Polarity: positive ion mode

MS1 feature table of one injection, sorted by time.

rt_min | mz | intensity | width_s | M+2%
14.61 | 576.544 | 4.3e1 | 6 | -
14.61 | 482.481 | 4.3e1 | 3 | -
14.61 | 470.459 | 2.2e1 | 4 | -
14.61 | 165.991 | 2.2e1 | 4 | -
14.61 | 633.459 | 1.4e1 | 9 | -
14.62 | 442.418 | 1.3e1 | 3 | -
14.63 | 580.585 | 4.2e1 | 6 | -
14.63 | 186.988 | 3.9e1 | 6 | -
14.63 | 649.637 | 1.2e1 | 5 | -
14.63 | 101.010 | 7.1e0 | 5 | -
14.64 | 534.504 | 4.4e1 | 4 | -
14.64 | 337.281 | 3.2e1 | 8 | -
14.64 | 481.449 | 2.7e1 | 3 | -
14.64 | 624.665 | 2.4e1 | 7 | -
14.65 | 546.510 | 3.8e1 | 5 | -
14.65 | 518.467 | 3.9e1 | 3 | -
14.65 | 782.238 | 1.2e1 | 4 | -
14.66 | 490.433 | 1.4e1 | 5 | -
14.67 | 592.590 | 4.4e1 | 4 | -
14.68 | 732.439 | 7.2e1 | 11 | -
14.68 | 727.483 | 3.5e1 | 5 | -
14.68 | 178.994 | 1.7e1 | 6 | -
14.68 | 569.554 | 1.4e1 | 8 | -
14.69 | 492.455 | 3.7e1 | 5 | -
14.69 | 562.534 | 3.6e1 | 7 | -
14.69 | 110.021 | 2.2e1 | 7 | -
14.70 | 465.271 | 5.3e1 | 3 | -
14.70 | 574.532 | 3.3e1 | 11 | -
14.70 | 454.445 | 2.3e1 | 6 | -
14.70 | 156.994 | 1.4e1 | 5 | -
14.71 | 142.998 | 2.5e1 | 3 | -
14.71 | 483.482 | 2.0e1 | 3 | -
14.71 | 243.894 | 5.0e1 | 9 | -
14.72 | 520.493 | 5.7e1 | 8 | -
14.72 | 604.583 | 3.8e1 | 4 | -
14.72 | 383.191 | 2.7e1 | 5 | -
14.72 | 507.468 | 2.4e1 | 6 | -
14.73 | 223.994 | 8.3e1 | 11 | -
14.73 | 509.487 | 3.9e1 | 6 | -
14.73 | 624.644 | 2.8e1 | 3 | -
14.73 | 154.972 | 2.3e1 | 3 | -
14.74 | 554.559 | 4.5e1 | 8 | -
14.74 | 524.527 | 4.3e1 | 7 | -
14.74 | 596.602 | 3.9e1 | 6 | -
14.74 | 565.551 | 2.9e1 | 4 | -
14.74 | 591.557 | 2.5e1 | 4 | -
14.74 | 490.446 | 2.2e1 | 5 | -
14.74 | 513.523 | 1.8e1 | 5 | -
14.75 | 522.503 | 5.4e1 | 6 | -
14.76 | 506.487 | 5.4e1 | 3 | -
14.76 | 560.514 | 4.3e1 | 4 | -
14.76 | 608.607 | 4.2e1 | 7 | -
14.76 | 525.520 | 2.3e1 | 4 | -
14.76 | 670.658 | 2.2e1 | 3 | -
14.76 | 563.546 | 2.1e1 | 4 | -
14.76 | 508.486 | 6.0e1 | 3 | -
14.76 | 548.518 | 4.9e1 | 8 | -
14.76 | 137.969 | 2.3e1 | 8 | -
14.77 | 726.486 | 7.6e1 | 7 | -
14.77 | 873.522 | 2.6e1 | 5 | -
14.77 | 533.485 | 1.6e1 | 4 | -
14.77 | 541.569 | 1.3e1 | 6 | -
14.78 | 101.072 | 3.8e1 | 5 | -
14.79 | 223.998 | 8.0e1 | 3 | -
14.79 | 562.536 | 5.8e1 | 8 | -
14.79 | 592.578 | 5.3e1 | 4 | -
14.80 | 552.556 | 7.4e1 | 4 | -
14.80 | 510.501 | 6.0e1 | 4 | -
14.80 | 468.459 | 4.0e1 | 8 | -
14.80 | 518.487 | 3.7e1 | 6 | -
14.80 | 630.594 | 2.9e1 | 5 | -
14.80 | 337.280 | 2.5e1 | 4 | -
14.81 | 674.663 | 2.1e1 | 6 | -
14.82 | 479.426 | 2.6e1 | 5 | -
14.82 | 144.986 | 2.2e1 | 7 | -
14.82 | 550.542 | 5.8e1 | 6 | -
14.82 | 532.491 | 5.1e1 | 7 | -
14.82 | 555.554 | 2.0e1 | 6 | -
14.82 | 178.991 | 1.8e1 | 3 | -
14.83 | 546.504 | 5.7e1 | 4 | -
14.83 | 112.518 | 4.3e1 | 4 | -
14.83 | 633.613 | 2.1e1 | 6 | -
14.84 | 143.964 | 8.3e1 | 11 | -
14.84 | 223.991 | 7.5e1 | 3 | -
14.84 | 165.997 | 2.5e1 | 5 | -
14.84 | 720.727 | 1.0e1 | 5 | -
14.85 | 520.491 | 6.2e1 | 3 | -
14.85 | 606.605 | 6.1e1 | 5 | -
14.85 | 578.568 | 5.5e1 | 13 | -
14.85 | 630.611 | 3.4e1 | 4 | -
14.85 | 662.662 | 3.0e1 | 4 | -
14.85 | 605.605 | 2.8e1 | 4 | -
14.85 | 598.518 | 2.1e1 | 6 | -
14.85 | 456.436 | 1.4e1 | 4 | -
14.86 | 482.478 | 5.4e1 | 5 | -
14.86 | 620.611 | 5.4e1 | 5 | -
14.86 | 554.571 | 4.3e1 | 5 | -
14.86 | 466.446 | 3.8e1 | 11 | -
14.86 | 101.507 | 1.9e1 | 11 | -
14.87 | 634.633 | 4.2e1 | 3 | -
14.87 | 145.955 | 3.5e1 | 6 | -
14.87 | 673.668 | 1.5e1 | 5 | -
14.87 | 492.464 | 5.4e1 | 7 | -
14.87 | 526.531 | 5.3e1 | 5 | -
14.87 | 468.468 | 5.0e1 | 6 | -
14.88 | 505.492 | 1.7e1 | 2 | -
14.88 | 158.975 | 1.5e1 | 5 | -
14.89 | 494.468 | 5.9e1 | 6 | -
14.89 | 588.554 | 4.6e1 | 6 | -
14.89 | 652.649 | 3.4e1 | 7 | -
14.89 | 443.340 | 1.2e1 | 5 | -
14.90 | 101.010 | 1.8e1 | 4 | -
14.91 | 182.970 | 1.1e2 | 22 | -
14.91 | 125.978 | 2.2e1 | 5 | -
14.91 | 455.438 | 1.9e1 | 5 | -
14.92 | 243.888 | 6.2e1 | 6 | -
14.92 | 630.598 | 4.3e1 | 5 | -
14.92 | 185.989 | 1.0e1 | 4 | -
14.93 | 223.991 | 7.5e1 | 4 | -
14.93 | 576.549 | 6.3e1 | 7 | -
14.93 | 666.655 | 2.0e1 | 4 | -
14.93 | 442.454 | 1.7e1 | 5 | -
14.93 | 636.661 | 4.7e1 | 5 | -
14.93 | 619.589 | 2.5e1 | 5 | -
14.93 | 692.739 | 1.7e1 | 4 | -
14.93 | 113.521 | 1.4e1 | 5 | -
14.94 | 550.532 | 8.0e1 | 7 | -
14.94 | 604.570 | 4.7e1 | 4 | -
14.94 | 497.495 | 3.5e1 | 7 | -
14.94 | 113.960 | 1.5e1 | 5 | -
14.95 | 592.579 | 6.9e1 | 5 | -
14.95 | 595.624 | 3.3e1 | 3 | -
14.96 | 534.504 | 7.9e1 | 7 | -
14.96 | 596.600 | 5.0e1 | 4 | -
14.97 | 510.510 | 7.8e1 | 7 | -
14.97 | 506.472 | 6.5e1 | 7 | -
14.97 | 620.610 | 6.4e1 | 4 | -
14.97 | 635.653 | 3.3e1 | 3 | -
14.97 | 665.656 | 2.2e1 | 5 | -
14.97 | 710.689 | 1.5e1 | 3 | -
14.98 | 354.344 | 6.6e1 | 4 | -
14.98 | 632.616 | 5.7e1 | 7 | -
14.98 | 183.966 | 2.6e1 | 4 | -
14.98 | 536.520 | 8.6e1 | 8 | -
14.98 | 646.638 | 5.6e1 | 4 | -
14.98 | 144.989 | 5.0e1 | 4 | -
14.98 | 551.544 | 3.6e1 | 5 | -
14.98 | 525.509 | 3.3e1 | 4 | -
14.98 | 483.458 | 2.4e1 | 9 | -
14.98 | 117.966 | 2.0e1 | 4 | -
14.99 | 604.585 | 6.2e1 | 4 | -
14.99 | 549.506 | 3.6e1 | 4 | -
14.99 | 530.482 | 3.4e1 | 5 | -
14.99 | 716.682 | 3.1e1 | 7 | -
14.99 | 607.603 | 2.9e1 | 5 | -
14.99 | 452.402 | 2.3e1 | 4 | -
14.99 | 241.895 | 2.2e1 | 7 | -
14.99 | 450.390 | 1.6e1 | 6 | -
15.00 | 580.590 | 7.9e1 | 5 | -
15.00 | 526.544 | 6.2e1 | 4 | -
15.00 | 579.571 | 3.9e1 | 4 | -
15.00 | 690.690 | 3.6e1 | 9 | -
15.00 | 114.018 | 2.7e1 | 3 | -
15.01 | 522.510 | 1.0e2 | 11 | -
15.01 | 512.519 | 6.3e1 | 13 | -
15.01 | 602.544 | 4.6e1 | 5 | -
15.01 | 165.986 | 3.3e1 | 4 | -
15.02 | 496.486 | 8.8e1 | 5 | -
15.02 | 141.001 | 7.7e1 | 4 | -
15.02 | 674.654 | 4.2e1 | 3 | -
15.02 | 338.181 | 3.6e1 | 5 | -
15.03 | 581.581 | 3.8e1 | 3 | -
15.03 | 593.584 | 3.6e1 | 5 | -
15.03 | 223.997 | 9.9e1 | 2 | -
15.03 | 540.545 | 7.7e1 | 4 | -
15.03 | 538.521 | 7.6e1 | 4 | -
15.03 | 578.567 | 7.1e1 | 3 | -
15.03 | 616.580 | 4.4e1 | 5 | -
15.03 | 591.560 | 3.4e1 | 4 | -
15.03 | 676.690 | 3.3e1 | 3 | -
15.03 | 154.964 | 1.3e1 | 4 | -
15.04 | 584.575 | 3.5e1 | 6 | -
15.04 | 156.999 | 2.1e1 | 8 | -
15.04 | 486.504 | 2.1e1 | 3 | -
15.05 | 564.561 | 9.0e1 | 4 | -
15.05 | 492.456 | 4.6e1 | 4 | -
15.05 | 660.653 | 4.5e1 | 5 | -
15.05 | 138.979 | 4.1e1 | 7 | -
15.05 | 146.982 | 2.7e1 | 4 | -
15.05 | 156.992 | 2.5e1 | 6 | -
15.05 | 100.955 | 2.3e1 | 10 | -
15.05 | 487.342 | 1.5e1 | 2 | -
15.06 | 608.610 | 7.2e1 | 4 | -
15.06 | 662.656 | 4.7e1 | 7 | -
15.07 | 646.630 | 6.0e1 | 5 | -
15.07 | 142.993 | 5.8e1 | 7 | -
15.07 | 165.994 | 4.5e1 | 3 | -
15.08 | 520.489 | 8.3e1 | 8 | -
15.08 | 508.494 | 8.1e1 | 7 | -
15.08 | 560.519 | 7.5e1 | 3 | -
15.08 | 684.648 | 2.5e1 | 7 | -
15.08 | 103.960 | 1.9e1 | 6 | -
15.08 | 686.530 | 1.4e1 | 4 | -
15.09 | 101.011 | 3.5e1 | 7 | -
15.09 | 559.505 | 3.2e1 | 5 | -
15.09 | 619.627 | 2.9e1 | 4 | -
15.10 | 308.299 | 1.1e2 | 5 | -
15.10 | 580.576 | 8.4e1 | 9 | -
15.10 | 592.582 | 7.4e1 | 5 | -
15.10 | 674.642 | 3.3e1 | 6 | -
15.10 | 313.912 | 2.5e1 | 5 | -
15.11 | 112.520 | 1.0e2 | 13 | -
15.11 | 602.583 | 6.1e1 | 5 | -
15.11 | 535.508 | 4.9e1 | 7 | -
15.11 | 478.451 | 3.0e1 | 5 | -
15.11 | 661.646 | 2.9e1 | 4 | -
15.12 | 140.996 | 1.2e2 | 9 | -
15.12 | 510.502 | 1.0e2 | 11 | -
15.12 | 622.616 | 7.4e1 | 4 | -
15.12 | 582.590 | 6.1e1 | 4 | -
15.12 | 553.543 | 4.6e1 | 6 | -
15.12 | 586.531 | 4.4e1 | 4 | -
15.12 | 509.491 | 4.1e1 | 7 | -
15.12 | 456.465 | 2.6e1 | 3 | -
15.12 | 490.462 | 2.3e1 | 4 | -
15.13 | 165.992 | 5.2e1 | 3 | -
15.13 | 138.983 | 4.7e1 | 6 | -
15.13 | 718.689 | 2.5e1 | 5 | -
15.13 | 438.395 | 2.0e1 | 5 | -
15.13 | 102.512 | 1.3e1 | 2 | -
15.14 | 692.678 | 3.2e1 | 4 | -
15.14 | 284.906 | 3.1e1 | 5 | -
15.14 | 555.458 | 1.7e1 | 3 | -
15.14 | 574.535 | 7.2e1 | 10 | -
15.14 | 243.891 | 6.1e1 | 9 | -
15.14 | 572.516 | 5.3e1 | 6 | -
15.14 | 511.504 | 4.3e1 | 6 | -
15.15 | 658.635 | 5.7e1 | 5 | -
15.16 | 576.550 | 9.1e1 | 6 | -
15.16 | 145.961 | 7.0e1 | 9 | -
15.16 | 648.647 | 6.1e1 | 6 | -
15.16 | 468.466 | 4.6e1 | 6 | -
15.16 | 612.572 | 3.4e1 | 4 | -
15.16 | 718.737 | 1.7e1 | 5 | -
15.17 | 550.531 | 1.1e2 | 4 | -
15.17 | 101.509 | 5.4e1 | 29 | -
15.17 | 114.017 | 4.0e1 | 7 | -
15.17 | 100.958 | 3.8e1 | 2 | -
15.17 | 225.000 | 2.1e1 | 5 | -
15.18 | 506.471 | 6.2e1 | 9 | -
15.18 | 651.662 | 3.1e1 | 3 | -
15.18 | 521.480 | 2.9e1 | 8 | -
15.18 | 157.001 | 2.2e1 | 6 | -
15.19 | 470.478 | 4.1e1 | 6 | -
15.19 | 612.647 | 2.3e1 | 7 | -
15.20 | 536.528 | 1.2e2 | 6 | -
15.20 | 588.554 | 6.3e1 | 6 | -
15.20 | 605.567 | 4.6e1 | 5 | -
15.20 | 101.011 | 4.1e1 | 16 | -
15.20 | 113.018 | 1.2e2 | 43 | -
15.20 | 144.988 | 7.4e1 | 8 | -
15.20 | 186.986 | 7.2e1 | 14 | -
15.20 | 498.501 | 6.2e1 | 5 | -
15.20 | 582.582 | 6.0e1 | 4 | -
15.20 | 644.601 | 5.1e1 | 4 | -
15.20 | 110.020 | 4.5e1 | 24 | -
15.20 | 486.501 | 2.5e1 | 5 | -
15.21 | 140.998 | 1.1e2 | 25 | -
15.21 | 100.012 | 7.3e1 | 30 | -
15.21 | 565.560 | 6.2e1 | 4 | -
15.21 | 600.572 | 4.4e1 | 4 | -
15.21 | 563.517 | 3.9e1 | 3 | -
15.21 | 587.536 | 2.7e1 | 6 | -
15.21 | 103.959 | 1.7e1 | 4 | -
15.21 | 102.088 | 1.6e1 | 6 | -
15.21 | 167.985 | 1.4e1 | 3 | -
15.22 | 606.601 | 9.9e1 | 11 | -
15.22 | 650.656 | 6.2e1 | 7 | -
15.22 | 484.494 | 5.4e1 | 5 | -
15.22 | 450.408 | 1.9e1 | 9 | -
15.22 | 158.965 | 1.3e1 | 6 | -
15.23 | 522.510 | 1.1e2 | 8 | -
15.23 | 510.510 | 1.1e2 | 10 | -
15.23 | 568.582 | 7.2e1 | 6 | -
15.23 | 537.519 | 6.1e1 | 4 | -
15.23 | 553.554 | 5.0e1 | 4 | -
15.23 | 628.581 | 4.7e1 | 6 | -
15.23 | 137.966 | 4.2e1 | 3 | -
15.23 | 468.460 | 4.1e1 | 9 | -
15.23 | 527.547 | 3.2e1 | 3 | -
15.25 | 554.570 | 9.0e1 | 5 | -
15.25 | 574.545 | 8.3e1 | 6 | -
15.25 | 145.962 | 7.1e1 | 7 | -
15.25 | 615.569 | 3.3e1 | 5 | -
15.25 | 622.624 | 9.2e1 | 5 | 72
15.25 | 142.994 | 5.6e1 | 11 | -
15.25 | 511.502 | 4.1e1 | 4 | -
15.25 | 539.205 | 3.8e1 | 3 | -
15.25 | 504.458 | 3.1e1 | 4 | -
15.25 | 101.964 | 1.8e1 | 8 | -
15.26 | 471.352 | 5.8e1 | 4 | -
15.26 | 648.636 | 5.8e1 | 9 | -
15.26 | 369.297 | 4.6e1 | 7 | -
15.27 | 590.569 | 9.8e1 | 14 | -
15.27 | 526.537 | 9.2e1 | 11 | -
15.27 | 560.534 | 8.9e1 | 5 | -
15.27 | 535.508 | 4.9e1 | 5 | -
15.27 | 523.499 | 4.9e1 | 4 | -
15.27 | 716.723 | 2.7e1 | 5 | -
15.27 | 476.424 | 1.9e1 | 2 | -
15.28 | 604.581 | 8.9e1 | 7 | -
15.28 | 574.538 | 8.5e1 | 3 | -
15.28 | 618.605 | 7.4e1 | 4 | -
15.28 | 125.975 | 2.5e1 | 5 | -
15.28 | 147.948 | 2.3e1 | 4 | -
15.29 | 632.626 | 7.6e1 | 5 | -
15.29 | 602.577 | 7.3e1 | 8 | -
15.29 | 579.574 | 6.5e1 | 7 | -
15.29 | 506.473 | 6.0e1 | 4 | -
15.29 | 537.528 | 5.6e1 | 4 | -
15.29 | 581.586 | 5.3e1 | 4 | -
15.29 | 712.686 | 2.9e1 | 6 | -
15.29 | 490.453 | 2.4e1 | 5 | -
15.30 | 636.647 | 7.5e1 | 4 | -
15.30 | 647.617 | 4.7e1 | 4 | -
15.31 | 594.600 | 1.0e2 | 22 | -
15.31 | 522.504 | 9.9e1 | 3 | -
15.31 | 565.557 | 7.1e1 | 4 | -
15.31 | 101.072 | 6.9e1 | 19 | -
15.31 | 656.629 | 3.8e1 | 5 | -
15.31 | 718.727 | 3.2e1 | 4 | -
15.31 | 587.554 | 3.2e1 | 4 | -
15.31 | 596.270 | 2.4e1 | 5 | -
15.31 | 115.967 | 6.9e1 | 26 | -
15.31 | 649.636 | 4.3e1 | 4 | -
15.31 | 583.590 | 4.1e1 | 4 | -
15.31 | 456.447 | 2.5e1 | 6 | -
15.31 | 698.661 | 2.5e1 | 3 | -
15.31 | 708.680 | 2.3e1 | 5 | -
15.32 | 608.610 | 8.6e1 | 8 | -
15.32 | 593.590 | 6.5e1 | 3 | -
15.32 | 567.553 | 5.1e1 | 7 | -
15.32 | 581.581 | 4.8e1 | 3 | -
15.32 | 138.981 | 3.8e1 | 4 | -
15.32 | 500.515 | 2.7e1 | 4 | -
15.33 | 650.662 | 6.7e1 | 4 | -
15.33 | 619.603 | 5.0e1 | 5 | -
15.33 | 684.636 | 3.7e1 | 5 | -
15.33 | 457.238 | 2.0e1 | 4 | -
15.33 | 124.970 | 1.5e1 | 5 | -
15.34 | 548.529 | 1.2e2 | 9 | -
15.34 | 634.634 | 9.0e1 | 4 | -
15.34 | 512.523 | 7.7e1 | 3 | -
15.34 | 664.670 | 6.7e1 | 3 | -
15.35 | 558.518 | 5.1e1 | 6 | -
15.35 | 575.540 | 4.8e1 | 5 | -
15.35 | 530.454 | 3.0e1 | 4 | -
15.36 | 632.617 | 7.4e1 | 13 | -
15.36 | 672.648 | 6.3e1 | 11 | -
15.36 | 693.710 | 2.2e1 | 5 | -
15.36 | 568.578 | 9.4e1 | 6 | -
15.36 | 646.634 | 9.0e1 | 13 | -
15.36 | 549.525 | 6.3e1 | 11 | -
15.36 | 114.017 | 3.4e1 | 10 | -
15.37 | 576.558 | 1.1e2 | 18 | -
15.37 | 498.507 | 5.9e1 | 5 | -
15.38 | 620.613 | 9.5e1 | 8 | -
15.38 | 532.488 | 7.8e1 | 11 | -
15.38 | 101.074 | 7.6e1 | 4 | -
15.38 | 724.682 | 1.3e1 | 6 | -
15.39 | 334.312 | 8.5e1 | 5 | -
15.39 | 223.995 | 8.3e1 | 4 | -
15.39 | 607.593 | 5.4e1 | 5 | -
15.39 | 718.717 | 2.6e1 | 6 | -
15.40 | 526.543 | 9.6e1 | 5 | -
15.40 | 520.494 | 9.3e1 | 7 | -
15.40 | 618.604 | 9.3e1 | 6 | -
15.40 | 560.525 | 8.2e1 | 3 | -
15.40 | 624.634 | 7.6e1 | 7 | -
15.40 | 644.617 | 6.3e1 | 4 | -
15.40 | 506.472 | 5.5e1 | 4 | -
15.40 | 325.274 | 3.8e1 | 4 | -
15.40 | 311.264 | 3.4e1 | 7 | -
15.40 | 667.713 | 2.9e1 | 4 | -
15.40 | 147.946 | 1.9e1 | 4 | -
15.41 | 616.591 | 8.1e1 | 4 | -
15.41 | 558.509 | 6.3e1 | 4 | -
15.41 | 110.022 | 3.1e1 | 4 | -
15.41 | 714.697 | 2.6e1 | 3 | -
15.42 | 522.504 | 1.1e2 | 4 | -
15.42 | 186.986 | 7.8e1 | 5 | -
15.42 | 647.638 | 4.2e1 | 7 | -
15.42 | 559.494 | 3.5e1 | 6 | -
15.42 | 508.492 | 9.6e1 | 8 | -
15.42 | 506.263 | 8.0e1 | 9 | -
15.42 | 447.252 | 7.8e1 | 6 | -
15.42 | 597.618 | 3.8e1 | 3 | -
15.43 | 582.593 | 9.3e1 | 5 | -
15.43 | 537.523 | 5.9e1 | 6 | -
15.43 | 138.982 | 3.8e1 | 14 | -
